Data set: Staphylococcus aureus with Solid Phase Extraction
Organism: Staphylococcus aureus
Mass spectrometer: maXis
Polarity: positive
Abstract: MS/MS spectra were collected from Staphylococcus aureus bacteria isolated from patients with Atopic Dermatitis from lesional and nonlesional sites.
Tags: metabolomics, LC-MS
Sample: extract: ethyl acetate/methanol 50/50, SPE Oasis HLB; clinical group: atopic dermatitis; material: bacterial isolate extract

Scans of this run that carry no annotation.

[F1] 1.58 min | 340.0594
tall, >30% | 340.0626
medium, 5-30% | 197.0430	286.2761	307.2332

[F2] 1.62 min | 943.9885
tall, >30% | 943.9867
medium, 5-30% | 677.9755
short, <5% | 390.9825	422.7916	467.9326	565.0397	637.2542	655.9954	698.0389	710.5163	764.3268	791.0215	845.9349

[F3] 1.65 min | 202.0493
tall, >30% | 202.0480
medium, 5-30% | 174.0571

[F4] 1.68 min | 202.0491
tall, >30% | 202.0466
medium, 5-30% | 87.0296	142.9923	159.9678	174.0512	178.9660
short, <5% | 175.0576

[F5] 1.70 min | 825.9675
tall, >30% | 825.9640
medium, 5-30% | 245.8927	247.8855	247.9213	266.8846	339.8999	357.9341	469.9244	658.0042	693.9595	713.9357
short, <5% | 175.9929	228.9247	237.0750	243.8993	252.9258	259.8953	264.8880	275.8934	297.9320	317.9415	329.9809	337.8883	347.9253	357.8981	360.9164	398.0448	449.9286	471.9056	477.9804	563.9764	584.9269	629.6960	666.9263	719.2898	823.0620

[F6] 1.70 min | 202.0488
tall, >30% | 202.0494
medium, 5-30% | 160.9695	173.9799

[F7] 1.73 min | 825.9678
tall, >30% | 825.9677
medium, 5-30% | 228.9001	245.8913	246.9329	249.8805	263.9003	265.8955	335.8959	425.1245	449.9067	469.8017	469.8820	557.8223	688.9426	693.9289	695.9321
short, <5% | 89.0265	268.8806	333.9030	355.9099	358.8995	363.9352	366.9550	372.1150	427.9051	447.8447	453.9641	470.9155	509.0649	561.9168	581.9354	642.7891	655.9761	673.9682	711.9406	788.8730

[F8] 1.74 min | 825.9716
tall, >30% | 825.9680
medium, 5-30% | 227.9355	234.9652	245.8900	252.9499	263.9020	264.8828	335.0947	359.9037	376.9129	447.9183	469.9179	582.9334	693.9512	696.9319
short, <5% | 228.9062	234.9993	239.0222	337.8928	338.8817	355.9228	358.8946	365.9559	366.9410	392.1801	433.9561	452.0202	489.9591	543.1958	565.9363	566.9524	583.9357	644.0169	657.9764	683.8085	701.3353

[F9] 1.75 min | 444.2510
tall, >30% | 230.1151	244.1292
medium, 5-30% | 185.1674	188.0790	213.0954	227.0929	227.1126	231.1120	245.1344	250.1106	295.0935	442.2581

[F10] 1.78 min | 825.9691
tall, >30% | 825.9712
medium, 5-30% | 170.9601	228.8850	245.8969	252.9294	275.8983	357.9118	365.9503	368.9036	467.9225	469.9228	471.9348	587.9688	693.9412	695.9578
short, <5% | 247.8841	253.9413	263.9000	264.8987	266.8919	267.0998	293.9218	364.8351	394.9741	467.9444	476.8725	490.8100	544.8840	565.0954	613.2166	639.9886	640.0440	764.9415	769.0289	785.5540	823.0433

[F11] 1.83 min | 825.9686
tall, >30% | 825.9678
medium, 5-30% | 245.9359	246.8848	337.8971	581.9263	582.9437	693.9446
short, <5% | 245.9064	246.0139	247.8882	254.9193	256.9522	260.9366	273.0918	283.1071	291.9740	335.9090	336.8940	340.9355	345.9447	359.9176	360.8840	362.9008	406.9618	421.9280	445.9108	449.8520	465.9385	467.9210	469.9259	472.8889	545.9496	561.9158	676.0184	781.9706	801.0668

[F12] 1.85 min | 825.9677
tall, >30% | 825.9621
medium, 5-30% | 245.8866	246.9198	247.8873	263.9041	266.8814	284.1035	337.9007	357.9137	460.9833	463.9962	467.9153	469.9001	475.9335	489.1452	495.9667	570.0965	579.9440	581.9158	581.9476	693.9897	695.9946	711.9611	821.9991
short, <5% | 233.8861	254.9178	254.9532	299.9380	307.0117	321.9265	339.8913	355.8611	411.9420	429.9616	456.1334	583.9317

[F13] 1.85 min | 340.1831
tall, >30% | 244.1357	249.1018	266.1285	334.1871
medium, 5-30% | 85.8783	108.1176	119.8489	193.0961	226.0483	227.1126	231.0783	238.1343	245.1298	254.1468	271.1782	278.2482	281.2048	284.2391	287.1237	288.1095	305.1275	323.1452	337.0858

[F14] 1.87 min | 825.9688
tall, >30% | 825.9741
medium, 5-30% | 149.9469	247.8688	266.9394	337.8762	337.9010	358.8918	447.9207	581.9345	693.9278
short, <5% | 227.0777	241.9042	244.8762	245.8921	263.9041	281.2444	307.8667	340.9135	383.9610	451.9155	458.8447	462.9758	465.9294	467.9254	470.9015	475.1588	477.9691	546.9261	559.9901	580.9409	678.9678	694.8047	695.7563	746.8886	822.0383	823.0143

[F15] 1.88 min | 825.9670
tall, >30% | 825.9689
medium, 5-30% | 246.9132	262.8853	264.8864	265.9158	266.8813	283.1020	469.9205	470.8923	581.9431	583.9226	822.0180
short, <5% | 245.8746	252.9371	263.8653	263.9020	272.9412	297.1617	297.9384	318.9164	335.9049	337.9041	340.9014	373.9104	377.9107	397.1829	471.0632	500.2145	545.9655	559.8768	559.9188	694.9336	695.9500	707.2637	783.9385	822.0624

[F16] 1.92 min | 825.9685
tall, >30% | 825.9656
medium, 5-30% | 238.0921	238.9527	250.8915	258.9596	263.8966	272.9366	277.8977	289.9621	337.8936	339.8995	351.9143	356.8944	358.8865	360.8983	387.9590	410.4235	424.9841	447.9186	449.9145	451.9845	467.9279	487.9333	561.9395	581.8974	583.9324	594.1306	626.2454	628.1653	691.0167	693.9424	694.9340	695.9371	711.9310
short, <5% | 512.8769	581.9535

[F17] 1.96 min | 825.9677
tall, >30% | 825.9670
medium, 5-30% | 245.8937	248.9196	254.9332	261.1261	283.0909	297.9281	313.9084	320.9231	431.9419	449.8921	561.9241	565.9597	581.9286	582.9333	583.9307	693.9402	695.9464	711.8592	725.4592
short, <5% | 210.9378	254.9662	263.9072	315.1346	335.9141	355.9329	357.8967	392.0862	449.9312	451.9039	464.9588	469.9243	611.8903	631.9338	714.9656	790.0070

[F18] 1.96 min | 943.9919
tall, >30% | 943.9975
medium, 5-30% | 258.8621	283.1079	343.1102	352.1357	441.1965	480.4751	500.9085	510.9439	677.9642	729.1641	745.1839	747.0300	789.9860	839.4543	905.2095
short, <5% | 222.8654	456.3425	566.9583	843.0852

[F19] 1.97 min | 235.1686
tall, >30% | 235.1714
medium, 5-30% | 113.0545	155.0663	179.1081	183.1534	193.9716	203.9817	216.0758
short, <5% | 113.9635

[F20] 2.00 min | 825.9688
tall, >30% | 825.9655
medium, 5-30% | 210.9176	227.9324	245.9028	245.9318	247.8891	250.9124	252.9323	262.9102	263.9007	271.9301	315.9018	333.9088	337.8996	355.9096	357.9065	398.9225	435.2040	447.9319	457.9192	469.9226	531.1121	540.9236	559.9379	579.9360	581.9363	583.9306	693.9505	711.2502
short, <5% | 244.8551	316.0464	319.9194	431.0933	493.1404	568.2673	627.2339

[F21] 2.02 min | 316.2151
tall, >30% | 118.0864	316.2117
medium, 5-30% | 84.0775	103.0403	136.0511	137.0846	147.0843	159.0608	173.1349	176.0878	185.0173	193.1431	194.1112	197.1323	235.1068	244.1316	245.1454	256.1272	263.1319	286.2106	292.9876	304.1692

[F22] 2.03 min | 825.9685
tall, >30% | 825.9710
medium, 5-30% | 183.9151	245.8890	249.8968	261.9061	265.8981	287.0320	299.9326	339.9065	355.8275	361.6894	449.9200	545.1564	584.9220	657.9199	693.9434	694.9360	822.0091	823.0413	823.9295
short, <5% | 196.9889	255.9715	259.9198	263.8735	263.9260	264.8820	266.8824	317.9395	375.9349	559.9013	561.9564	579.9327	581.8674	581.9229	695.9511	711.9623

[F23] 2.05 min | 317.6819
tall, >30% | 129.1002	136.0745	227.1115	244.1277	292.1637	300.1811
medium, 5-30% | 84.0472	102.0490	121.0684	130.0539	147.0761	173.1322	183.1283	185.0168	199.0995	203.1119	228.0944	244.1625	247.1356	254.1613	256.1097	257.1212	264.1405	277.1574	283.1440	299.2026	304.2808
short, <5% | 256.1778

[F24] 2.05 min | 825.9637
tall, >30% | 825.9672
medium, 5-30% | 243.9046	245.8971	245.9382	263.9040	264.8870	299.9326	319.9368	335.9034	337.8978	434.9383	509.2217	511.1617	522.1186	561.9178	583.9448	598.1182	693.9227	693.9843	767.2412
short, <5% | 245.8681	254.9223	265.8698	306.8998	321.9287	336.8932	342.1235	353.0132	545.9774	581.9230	598.9731	608.1691	694.9528	695.9796	766.3038	823.0158

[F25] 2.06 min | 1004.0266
tall, >30% | 943.9857
medium, 5-30% | 296.0888	306.8745	336.1549	453.9450	459.0561	480.9293	498.6878	551.9966	640.1380	845.9698	900.0851	943.9207	944.8862	944.9745

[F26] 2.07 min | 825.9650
tall, >30% | 825.9664
medium, 5-30% | 244.8907	337.9008	358.8817	469.9138	561.9717	581.9403
short, <5% | 215.1134	229.1588	245.8868	254.9273	264.8896	297.9260	337.8648	339.2350	353.9069	365.9663	376.8072	413.9574	417.9176	427.8809	432.9330	449.8984	457.1155	471.9383	523.9395	531.1334	564.2917	573.9562	583.9451	618.8568	657.9396	693.2523	693.9086	693.9566	823.0720

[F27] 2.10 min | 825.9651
tall, >30% | 825.9659
medium, 5-30% | 245.8963	254.9263	263.8985	264.9039	309.9090	337.9068	357.9035	376.8972	431.0718	437.8010	467.9350	469.8275	469.9164	481.2193	510.1490	565.2602	581.8234	581.9296	602.9161	689.2347	693.9435	713.0245
short, <5% | 339.9038	407.0158	449.9014	465.9305	513.9005	536.0156	561.9039	582.8420	648.0458	673.9343	693.2162	693.8429	784.9250

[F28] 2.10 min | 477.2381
tall, >30% | 214.0594	229.1556	378.1245	477.2430
medium, 5-30% | 157.1060	183.1464	205.0697	217.0022	230.0986	230.1447	233.1273	237.1171	249.0868	250.0941	251.0579	291.0093	312.1946	320.0730	332.0933	376.1762	413.2226	414.2370	459.3155	474.3397	475.2435
short, <5% | 304.3058

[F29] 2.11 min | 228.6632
tall, >30% | 181.0912	211.0280
medium, 5-30% | 116.0701	164.1514	182.0923	202.0705	204.9670

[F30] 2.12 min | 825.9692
tall, >30% | 825.9647
medium, 5-30% | 245.8961	299.9379	319.9347	337.8982	357.9092	414.1392	469.9277	490.9115	561.9282	581.9233	583.9359	693.9421
short, <5% | 244.9663	252.9391	263.8938	266.8833	266.9203	304.9221	355.9073	426.9351	449.9097	471.8472	471.9232	523.9523	546.1971	547.2288	582.8951	609.1870	694.9294	696.9692	702.1028	746.9880	823.0163	823.0632	824.3813

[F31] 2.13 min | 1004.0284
tall, >30% | 943.9883
medium, 5-30% | 233.0816	356.9613	550.9341	571.1392	680.8954	930.1498	943.2959	943.8926	945.0083	946.1225
short, <5% | 318.2348

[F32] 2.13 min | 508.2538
tall, >30% | 227.1147	508.2509
medium, 5-30% | 110.0684	181.1067	195.0998	209.0966	228.1154	265.1528	279.1351	289.1390	292.1215	327.1422	371.1165	391.2083	392.2180	419.2111	466.2331	466.9605	492.1363	493.1677
short, <5% | 386.6525	387.3538

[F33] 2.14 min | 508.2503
tall, >30% | 227.1157	508.2513
medium, 5-30% | 110.0731	112.0796	216.1462	221.1067	237.1065	255.1565	261.0926	274.1062	419.2040	419.2582	430.1485	490.2303	505.3408
short, <5% | 210.0544	211.8397	215.1349	216.2031	218.8043	254.1494	380.8484	391.2071	404.7977	407.2284	420.2176

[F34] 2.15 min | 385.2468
tall, >30% | 215.1382	314.1679	385.2493
medium, 5-30% | 127.0830	130.0735	159.0413	167.0849	169.1363	183.1458	187.1025	196.0578	197.1325	207.0968	217.0967	217.1212	218.1191	231.0844	238.1313	241.1558	244.1638	253.1418	259.0754	260.0784	264.9257	266.1226	272.1521	286.1760	296.1512	299.1561	315.1818	326.9984	339.2374	357.2472	363.1808	365.1287	366.1786

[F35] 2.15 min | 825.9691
tall, >30% | 825.9625
medium, 5-30% | 86.0938	167.9422	228.9090	244.8710	247.8938	249.8616	263.9009	272.9337	295.9543	321.9441	333.9084	335.9110	340.1781	351.9490	376.8741	441.1895	447.9198	466.9254	469.9385	471.9070	533.9294	581.9294	583.9261	693.7820	693.9363	695.9515	711.8405	745.5886	747.0422	763.0014	780.4597	823.0024	824.4592
short, <5% | 287.8907	543.9656

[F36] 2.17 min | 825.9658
tall, >30% | 825.9645
medium, 5-30% | 245.8918	245.9396	263.9003	330.9719	336.8840	337.8866	364.8913	375.9040	378.9168	581.9253	601.8949	605.8981	624.1278	690.0222	693.9349	695.9488	770.0084
short, <5% | 229.9173	299.9214	353.9321	411.9272	451.9192	452.9440	469.8652	469.9321	474.9254	490.4909	546.1804	565.8549	566.1638	583.9170	656.1663	693.9764	711.9752	824.4254

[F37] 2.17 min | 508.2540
tall, >30% | 227.1099	508.2499
medium, 5-30% | 160.0853	165.8255	207.1073	213.1159	223.1552	233.1322	247.0655	255.1630	291.1928	299.1474	311.1676	361.1431	380.4336	466.8381
short, <5% | 442.1451

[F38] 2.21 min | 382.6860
tall, >30% | 167.0835	215.1391	217.1118	244.1658	259.0695
medium, 5-30% | 101.0683	139.0847	169.1321	171.1171	178.0497	186.0933	191.0889	195.0767	196.0403	196.0620	197.0902	197.1283	199.1161	206.1106	213.0887	217.1368	218.1249	227.1156	229.1524	235.1141	244.1258	245.1774	251.1357	266.1184	268.1697	277.0836	282.1522	286.1759	296.1640	315.1497	321.2019

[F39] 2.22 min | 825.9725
tall, >30% | 825.9665
medium, 5-30% | 243.8900	245.8906	247.8836	247.9287	263.9054	265.9091	268.8838	297.9213	299.9345	328.0946	335.8919	437.2117	456.1502	469.9142	581.9221	583.9534	673.9189	693.9490
short, <5% | 193.9973	243.9365	261.9009	281.0121	301.1759	317.1790	355.8977	372.1013	424.1976	451.9149	550.1658	562.1709	581.8599	587.0945	615.2747	627.2022	643.7134

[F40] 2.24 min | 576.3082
tall, >30% | 217.1219	235.1172	266.1231	314.1716
medium, 5-30% | 120.0444	130.1079	155.0895	165.0820	173.0266	217.0890	218.1026	226.1188	229.1522	236.1045	245.1299	266.0706	267.1124	294.1263	299.3403	314.1245	316.1833	318.1747	340.1955	347.1550	350.1420	350.1896	363.1770	364.2048	407.2268	429.1447	445.0218	456.7423	484.2365	500.2326	524.3300	556.3043
